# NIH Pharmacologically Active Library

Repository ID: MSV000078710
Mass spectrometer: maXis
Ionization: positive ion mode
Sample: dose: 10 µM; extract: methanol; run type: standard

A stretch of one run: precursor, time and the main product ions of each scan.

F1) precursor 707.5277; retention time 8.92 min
107.077 92
122.095 999
123.098 99
167.081 57
292.157 68
362.186 81
418.252 109
474.310 204
474.353 66
476.320 69
530.369 122
532.374 85
586.435 126
648.913 61
669.431 141
670.458 74
705.476 93
705.843 66

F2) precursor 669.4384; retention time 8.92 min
129.052 117
131.038 104
200.059 96
233.148 88
301.287 88
400.369 88
414.276 104
418.247 88
447.273 117
457.876 102
546.963 100
553.443 92
608.440 111
666.408 90
666.781 94
667.099 111
667.431 98
669.438 999

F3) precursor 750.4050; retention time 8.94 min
162.124 44
265.196 38
387.211 54
441.289 33
483.962 30
521.223 42
653.311 34
655.321 35
693.345 213
694.346 81
695.350 49
696.353 37
697.375 37
709.382 999
710.383 406
711.376 333
712.382 184
713.378 52

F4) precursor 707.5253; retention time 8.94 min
107.072 74
119.974 44
122.095 999
123.097 168
306.124 60
362.187 60
418.245 149
474.316 220
475.304 71
476.309 49
530.369 137
532.373 53
586.435 56
608.424 48
609.402 62
619.407 54
669.438 84
705.481 98

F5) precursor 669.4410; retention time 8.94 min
158.959 132
188.073 119
226.947 117
299.073 124
331.206 117
365.221 117
436.325 129
474.293 134
475.322 175
476.308 137
495.817 117
534.444 122
608.371 114
614.395 129
666.469 134
667.634 112
667.768 122
669.441 999

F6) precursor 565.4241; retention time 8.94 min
64.011 147
137.130 119
140.070 129
158.963 177
159.965 111
184.887 119
226.951 131
233.248 152
244.946 129
247.185 111
289.181 109
388.342 114
487.326 152
510.609 126
525.385 111
545.372 111
563.376 999
565.421 574

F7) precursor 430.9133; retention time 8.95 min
54.012 386
90.975 326
143.057 360
158.962 366
180.169 273
184.877 280
189.159 353
197.016 260
212.269 260
218.209 326
295.247 300
363.178 260
404.194 266
405.700 346
420.085 306
429.281 286
429.317 999
429.347 353

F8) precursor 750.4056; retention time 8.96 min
164.137 72
165.134 48
331.145 71
333.076 66
487.171 50
489.169 57
631.422 52
653.319 58
654.325 55
693.347 209
694.351 146
695.346 101
696.341 80
709.378 999
710.382 671
711.375 691
712.379 252
713.391 65

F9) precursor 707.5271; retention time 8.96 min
80.053 42
105.070 40
107.074 64
122.096 999
123.094 141
227.197 91
241.061 45
362.186 86
400.361 41
418.249 248
474.309 195
530.370 84
586.442 66
587.448 43
669.437 242
669.579 48
670.447 58
705.826 44

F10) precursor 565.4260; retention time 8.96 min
121.100 79
122.094 84
158.963 130
232.890 82
290.173 82
290.902 79
338.109 113
369.210 80
375.965 88
434.468 80
515.536 80
521.347 86
522.393 84
527.422 80
563.376 999
563.429 145
563.636 88
565.425 384

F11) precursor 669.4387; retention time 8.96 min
48.991 76
128.953 67
129.983 70
155.069 86
158.962 92
226.948 82
241.169 68
284.246 68
376.799 76
418.259 67
425.315 75
531.406 70
635.922 95
661.123 81
666.445 68
666.547 81
667.425 134
669.439 999

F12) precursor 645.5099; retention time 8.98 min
107.962 41
107.977 34
149.129 38
214.135 38
240.952 105
253.128 37
424.218 38
474.331 37
479.291 35
535.339 50
591.389 77
605.357 43
606.358 42
607.347 36
607.388 56
607.930 38
608.417 999
609.424 211

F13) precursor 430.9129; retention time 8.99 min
90.971 272
158.965 999
159.110 280
168.078 288
180.099 304
184.882 360
186.127 272
188.101 368
205.181 352
273.258 320
288.761 304
291.198 296
341.224 320
410.340 280
412.326 272
428.235 312
428.390 296
429.310 823

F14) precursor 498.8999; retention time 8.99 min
93.074 815
120.090 799
158.961 676
159.115 753
161.138 707
186.100 646
194.829 861
203.185 784
244.193 707
259.957 738
263.182 692
277.164 769
393.268 769
395.391 738
494.988 661
496.311 707
497.289 861
497.366 999

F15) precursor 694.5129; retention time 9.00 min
108.080 999
109.086 485
110.078 282
158.966 293
204.002 310
218.916 293
279.089 277
283.184 265
284.912 277
530.380 401
533.317 271
535.316 480
612.911 316
648.402 339
650.376 277
660.873 277
686.893 299
692.695 322

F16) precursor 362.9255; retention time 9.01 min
158.963 787
174.095 922
197.083 691
210.169 883
210.216 615
226.958 999
227.068 691
234.122 634
252.129 883
253.100 615
258.118 672
308.240 576
317.166 711
321.206 787
343.242 711
360.245 845
361.238 749
361.356 595

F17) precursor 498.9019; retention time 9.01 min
116.914 419
142.967 387
158.960 999
161.128 387
175.147 419
184.880 572
184.890 556
228.131 354
289.158 330
312.786 427
329.199 338
336.319 314
343.161 362
355.256 379
370.314 370
455.380 314
465.438 314
495.419 459

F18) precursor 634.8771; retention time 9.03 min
117.934 217
123.117 250
158.965 349
185.110 231
199.097 236
226.948 999
227.122 221
296.079 203
414.135 245
439.900 207
555.877 212
584.381 240
588.434 292
611.415 240
615.269 217
619.419 245
631.441 302
632.095 269

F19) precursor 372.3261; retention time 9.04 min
108.076 125
141.187 122
162.125 120
178.048 136
207.093 125
218.900 109
230.146 128
246.181 155
258.190 218
316.153 117
342.285 272
346.132 122
354.270 114
356.288 302
357.294 270
358.317 147
370.402 120
372.325 999

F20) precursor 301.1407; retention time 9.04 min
91.056 405
99.118 547
142.054 415
151.099 471
157.088 443
166.023 641
183.103 434
185.122 415
186.127 452
196.105 471
197.108 415
198.128 509
212.146 726
212.233 999
214.115 575
226.127 424
229.118 471
238.165 528

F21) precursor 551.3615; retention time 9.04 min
108.076 595
121.104 619
158.965 619
172.060 523
174.121 535
285.194 523
305.194 535
313.181 535
339.231 583
367.283 535
409.212 547
450.145 535
484.405 595
504.520 559
508.366 606
509.376 559
549.538 583
551.369 999

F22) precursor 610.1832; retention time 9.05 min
147.063 452
149.042 390
221.084 426
223.081 260
239.091 156
266.997 459
270.005 155
281.051 253
285.007 475
286.015 202
287.005 212
299.065 378
355.068 447
356.068 148
357.062 195
400.979 281
401.986 243
608.416 999

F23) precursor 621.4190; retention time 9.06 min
127.111 137
179.176 131
188.907 148
228.154 134
275.113 151
296.250 131
305.092 128
311.293 231
315.050 225
335.076 126
360.021 177
398.145 197
449.334 160
510.270 317
581.496 168
585.463 151
619.401 305
621.419 999

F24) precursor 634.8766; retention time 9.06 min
122.094 263
158.964 774
226.949 999
241.788 295
259.184 247
269.141 242
274.173 263
303.141 274
346.946 247
429.298 236
459.299 317
531.374 236
561.361 247
565.432 317
569.298 258
593.411 457
597.891 269
631.534 242

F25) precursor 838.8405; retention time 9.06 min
61.089 162
161.102 137
226.949 999
290.007 124
308.184 124
342.199 137
362.920 388
388.742 118
427.868 121
473.263 135
551.815 140
731.271 121
767.458 127
794.395 127
807.039 143
835.559 124
836.456 140
837.077 194

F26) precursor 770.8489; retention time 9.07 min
106.912 264
122.092 373
131.082 280
138.902 331
141.930 248
141.980 280
158.961 248
226.949 999
242.947 274
256.168 243
293.195 259
294.939 248
300.872 254
381.687 264
492.366 269
517.217 248
646.932 264
751.343 254

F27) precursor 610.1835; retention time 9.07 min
147.065 303
149.042 461
167.053 345
207.032 311
221.082 727
225.039 359
239.091 291
266.997 999
281.049 499
285.010 669
286.009 185
287.007 218
299.059 488
300.056 201
355.067 677
400.983 712
419.989 199
608.418 384

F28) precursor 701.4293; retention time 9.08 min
120.986 212
122.093 193
135.116 212
158.965 743
168.884 205
226.948 999
244.141 268
362.917 326
392.897 220
401.302 220
526.682 212
589.292 539
644.362 385
645.370 342
690.606 205
698.227 224
699.465 358
701.429 900

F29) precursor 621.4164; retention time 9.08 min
240.953 135
309.278 133
326.218 158
343.050 133
397.852 158
398.143 333
399.163 229
455.218 423
511.284 198
565.216 147
567.342 133
578.433 155
579.453 152
579.851 147
581.443 169
619.387 226
619.516 243
621.418 999

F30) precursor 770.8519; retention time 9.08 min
117.097 211
122.094 192
129.992 207
133.983 177
145.128 230
158.961 200
186.097 181
219.175 288
226.950 999
226.990 188
285.106 184
298.144 192
345.243 184
362.939 184
480.234 188
610.872 184
768.793 211
769.284 219

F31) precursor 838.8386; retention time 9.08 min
117.097 185
158.962 365
163.030 142
172.112 142
184.888 139
203.096 142
226.950 999
228.958 139
260.027 139
309.019 145
345.287 133
359.202 139
430.919 194
575.416 133
683.391 139
687.477 136
701.439 148
837.043 153

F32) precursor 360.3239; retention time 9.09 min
108.084 870
123.119 721
150.088 962
155.960 740
167.990 925
182.998 721
214.158 906
215.158 703
218.191 906
226.950 777
241.182 759
271.054 870
273.290 833
292.194 759
314.248 833
318.283 999
343.160 777
358.349 684

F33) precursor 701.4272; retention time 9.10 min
90.971 310
113.055 273
117.090 210
158.961 273
186.910 198
187.074 344
226.953 827
228.143 460
242.203 176
430.676 270
430.908 187
433.349 183
497.272 438
574.395 217
652.417 198
664.567 195
699.538 254
701.428 999

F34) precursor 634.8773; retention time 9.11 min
90.975 369
134.994 377
158.965 999
216.918 410
223.066 377
226.949 704
247.206 426
291.891 360
312.226 352
410.936 418
483.231 352
508.614 393
569.340 401
593.481 401
595.477 647
596.500 360
615.012 385
618.511 369

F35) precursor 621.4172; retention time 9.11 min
129.987 265
144.073 224
235.057 228
240.964 260
290.906 283
296.895 224
304.111 233
311.305 246
342.088 246
454.210 251
512.277 233
551.333 246
555.013 246
566.332 233
618.917 388
619.160 333
619.402 392
621.417 999

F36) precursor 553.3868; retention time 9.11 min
101.961 504
128.953 467
135.098 523
264.275 448
385.667 458
405.282 504
459.380 476
506.954 504
510.388 934
513.279 476
513.403 514
524.336 514
550.621 672
551.371 999
551.456 775
551.511 607
551.623 934
553.380 654

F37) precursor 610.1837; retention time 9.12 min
147.068 700
148.071 384
149.044 687
221.081 931
222.081 401
239.089 615
266.999 905
267.999 649
268.990 359
281.050 922
285.010 645
287.009 452
299.061 448
300.058 452
355.067 999
356.061 619
400.984 452
402.971 380

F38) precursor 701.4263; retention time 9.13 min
122.092 169
124.084 192
158.962 188
163.030 176
188.021 165
220.174 188
226.953 567
241.080 165
275.106 188
318.073 180
364.198 173
604.895 199
617.368 203
619.630 188
645.366 323
646.372 364
678.789 222
701.432 999

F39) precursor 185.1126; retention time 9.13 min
98.957 308
115.053 360
116.972 999
118.963 330
126.963 623
130.056 285
130.948 346
132.057 308
140.057 368
141.054 285
143.068 315
154.049 308
155.054 368
156.064 293
156.082 346
161.962 308
170.060 293
171.100 293

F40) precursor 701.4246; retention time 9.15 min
90.975 229
158.958 234
187.040 229
187.073 409
187.217 219
207.030 229
226.946 668
238.903 219
252.874 283
339.930 278
363.162 224
468.964 263
589.123 239
633.345 229
645.364 439
688.244 249
698.495 336
701.422 999

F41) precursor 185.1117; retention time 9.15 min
58.996 329
94.048 516
98.959 999
104.117 362
116.950 659
116.974 549
118.964 593
126.967 461
128.060 582
130.956 472
142.058 417
148.961 461
155.057 406
156.071 450
167.073 527
169.088 626
170.092 384
171.108 318

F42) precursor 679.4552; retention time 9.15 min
122.085 156
158.962 165
181.067 175
252.878 159
341.135 159
383.136 159
384.140 247
439.180 234
439.208 181
495.262 593
551.329 269
552.326 156
553.323 206
607.395 244
607.435 262
677.439 353
677.508 159
679.456 999

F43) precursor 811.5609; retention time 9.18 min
170.149 324
203.091 281
241.194 260
249.782 443
262.901 338
315.876 338
372.346 324
407.807 260
442.298 260
452.067 302
472.743 295
486.816 281
511.747 289
651.313 267
712.787 443
770.509 289
809.534 281
811.569 999

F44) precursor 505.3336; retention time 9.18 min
125.132 811
184.892 886
193.013 829
202.110 867
247.200 829
258.162 773
275.129 735
290.801 811
296.157 905
340.316 792
421.220 886
429.297 848
430.366 792
465.285 792
466.295 999
473.466 867
485.331 735
505.335 754

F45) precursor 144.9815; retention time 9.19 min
98.957 389
102.933 462
103.050 65
103.954 333
120.075 416
121.964 361
122.964 398
123.959 305
131.066 139
131.962 999
133.958 333

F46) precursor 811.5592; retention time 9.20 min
130.993 215
133.983 268
158.957 182
175.107 172
196.870 244
344.193 182
355.894 182
365.141 158
458.800 158
466.807 196
503.344 163
705.425 163
755.304 205
784.758 287
808.532 182
808.623 186
809.515 191
811.549 999

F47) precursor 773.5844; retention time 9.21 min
158.959 446
159.178 384
203.142 384
219.175 999
221.179 392
226.947 714
254.879 375
400.142 428
413.195 437
441.290 384
473.047 392
497.351 384
532.347 401
581.175 419
607.389 401
761.454 375
771.500 392
773.590 401

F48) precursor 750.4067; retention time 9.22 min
136.120 120
227.205 115
251.090 111
261.178 124
306.896 97
335.104 106
378.068 120
474.165 108
486.136 106
487.370 106
529.999 138
583.365 102
693.347 273
694.348 140
709.380 999
710.384 430
711.377 373
712.382 267

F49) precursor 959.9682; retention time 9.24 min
158.962 999
163.107 431
164.825 631
200.146 536
226.948 463
242.919 421
283.134 431
293.087 473
329.253 421
340.919 442
413.345 505
539.425 442
618.834 463
638.295 389
665.692 463
696.010 410
756.481 463
895.061 400

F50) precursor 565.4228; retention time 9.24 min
123.121 999
135.114 384
198.157 394
209.126 365
232.860 327
282.140 317
282.277 451
311.312 442
324.833 307
346.769 327
397.388 394
521.351 442
523.280 327
525.413 355
545.777 327
563.370 989
563.439 327
565.429 355

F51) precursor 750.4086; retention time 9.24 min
105.068 128
123.937 160
176.855 147
216.923 128
289.191 140
318.070 166
319.068 124
333.063 131
373.138 179
381.244 185
632.440 124
693.353 214
707.399 160
709.368 999
710.381 335
711.391 354
712.356 354
712.419 144

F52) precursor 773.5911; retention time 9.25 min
73.022 268
219.171 999
275.179 244
291.168 301
314.876 220
445.297 191
455.316 186
509.339 201
510.333 201
589.680 196
604.392 210
647.434 191
660.274 210
660.996 225
750.700 244
771.484 201
773.580 497
773.587 359

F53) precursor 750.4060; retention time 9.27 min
326.924 185
338.798 248
353.072 185
360.165 211
449.148 230
490.182 203
574.706 194
683.876 185
685.443 329
693.355 292
695.333 252
695.412 185
709.374 999
710.377 508
710.384 414
711.374 414
712.359 252
748.858 189

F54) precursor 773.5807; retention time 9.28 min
102.096 364
163.112 251
203.156 225
219.170 999
301.211 241
309.219 246
352.276 261
508.255 261
532.724 215
566.443 225
599.401 200
619.378 230
716.709 318
740.390 215
753.976 225
771.362 220
771.572 343
773.582 599

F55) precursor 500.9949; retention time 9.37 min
110.973 583
158.922 888
173.987 638
214.152 777
214.912 999
228.010 597
245.142 680
249.908 611
259.036 597
360.134 638
394.884 597
418.838 708
420.338 611
432.334 791
463.755 763
475.309 597
483.677 666
487.752 611

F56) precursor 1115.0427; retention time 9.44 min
148.978 154
191.994 137
192.022 218
194.033 999
195.034 236
196.034 478
197.040 166
206.026 114
230.892 96
317.747 99
431.143 117
511.198 90
595.416 134
794.927 114
831.467 157
849.198 122
1026.735 163
1043.835 108

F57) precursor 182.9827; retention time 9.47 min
81.109 489
95.970 308
97.969 521
98.955 446
99.932 330
99.958 414
101.948 999
102.928 372
112.954 372
115.966 478
116.970 489
120.951 383
126.945 361
126.971 478
127.052 425
128.937 446

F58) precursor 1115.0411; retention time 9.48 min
76.940 131
106.134 117
119.983 148
129.981 171
130.977 144
158.964 121
194.034 999
195.029 137
196.032 526
197.044 158
202.006 161
203.017 154
204.008 114
204.042 127
485.583 228
814.537 124
931.631 124
942.648 181

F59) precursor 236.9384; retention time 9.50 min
87.922 331
105.072 359
118.943 374
131.915 338
132.952 259
133.909 352
137.092 417
141.938 467
150.906 280
158.879 266
158.919 446
167.921 402
168.924 999
178.926 302
193.902 345
193.938 280
200.842 331
218.921 316

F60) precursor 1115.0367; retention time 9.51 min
84.956 93
115.036 149
116.097 88
190.003 95
192.017 190
194.002 142
194.033 999
195.039 219
196.031 443
197.028 129
204.036 122
206.026 106
223.988 113
426.757 95
503.299 99
651.761 102
841.968 120
922.601 108

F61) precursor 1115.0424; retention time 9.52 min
76.909 69
157.977 89
162.137 72
176.027 71
176.990 102
177.043 74
192.019 228
194.033 999
195.036 104
196.030 594
197.111 84
204.026 117
563.882 69
602.733 76
799.203 74
935.992 69
948.548 89
1060.478 69

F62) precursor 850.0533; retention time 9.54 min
219.127 396
309.012 306
314.989 324
411.937 378
438.056 324
472.004 306
487.712 279
528.204 324
601.673 468
612.053 288
693.156 432
698.011 270
706.842 306
749.254 387
750.519 279
788.956 378
807.985 999
809.000 639

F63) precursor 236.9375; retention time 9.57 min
107.083 597
107.890 554
120.061 500
120.160 554
132.904 999
149.905 630
160.913 543
161.904 500
167.912 478
168.924 521
169.938 640
175.922 662
177.909 521
178.918 543
183.908 532
185.920 423
208.881 445
219.899 565

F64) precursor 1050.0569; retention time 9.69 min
114.101 589
115.091 365
124.994 365
129.055 999
138.991 194
502.282 298
621.956 171
706.282 320
783.103 365
836.652 291
841.265 276
845.820 283
849.070 239
877.491 276
878.942 179
922.039 209
943.999 291
978.176 447

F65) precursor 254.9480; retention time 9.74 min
115.051 549
119.961 439
144.094 494
155.962 560
156.896 428
160.909 626
165.898 494
167.914 472
168.924 999
169.019 439
170.037 538
171.113 494
172.857 395
183.912 505
198.929 450
199.921 450
218.891 593
234.951 439

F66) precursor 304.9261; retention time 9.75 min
103.062 450
135.109 255
158.912 539
172.860 666
174.873 304
210.871 362
217.882 382
227.884 304
237.879 470
238.881 450
241.871 235
244.049 264
245.884 382
255.874 294
263.818 323
263.910 999
273.873 372
288.971 323

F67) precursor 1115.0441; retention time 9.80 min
59.910 225
107.977 184
113.086 201
192.012 217
194.036 872
195.045 184
196.033 999
197.033 184
204.026 172
348.817 168
581.664 156
688.656 188
715.542 164
875.269 295
880.701 176
893.768 184
964.522 147
1030.917 180

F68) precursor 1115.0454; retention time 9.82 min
141.866 123
165.011 100
176.021 135
185.050 89
194.033 999
195.029 132
196.031 395
196.098 135
202.011 109
213.995 137
502.679 112
510.235 132
641.239 126
805.998 97
844.535 97
847.534 92
858.573 89
1083.823 97

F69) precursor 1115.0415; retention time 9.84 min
120.003 113
152.096 116
152.994 148
153.995 119
159.072 110
165.008 116
174.999 122
194.034 999
195.035 148
196.034 231
197.034 145
199.086 113
202.017 116
595.037 133
948.916 113
951.480 113
954.860 119
1013.823 113

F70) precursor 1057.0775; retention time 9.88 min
136.064 403
150.925 298
221.085 290
312.930 322
438.023 491
449.727 210
570.400 298
610.204 250
651.279 226
689.901 298
782.574 250
852.578 250
922.016 226
943.992 999
945.008 830
945.125 226
948.249 226
1039.968 387

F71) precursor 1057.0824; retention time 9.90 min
136.071 747
354.817 476
374.909 290
498.493 345
554.817 336
683.848 318
717.904 392
746.893 327
752.872 439
763.785 383
818.684 308
837.517 290
845.566 261
887.532 280
908.900 308
914.032 448
922.971 290
943.992 999
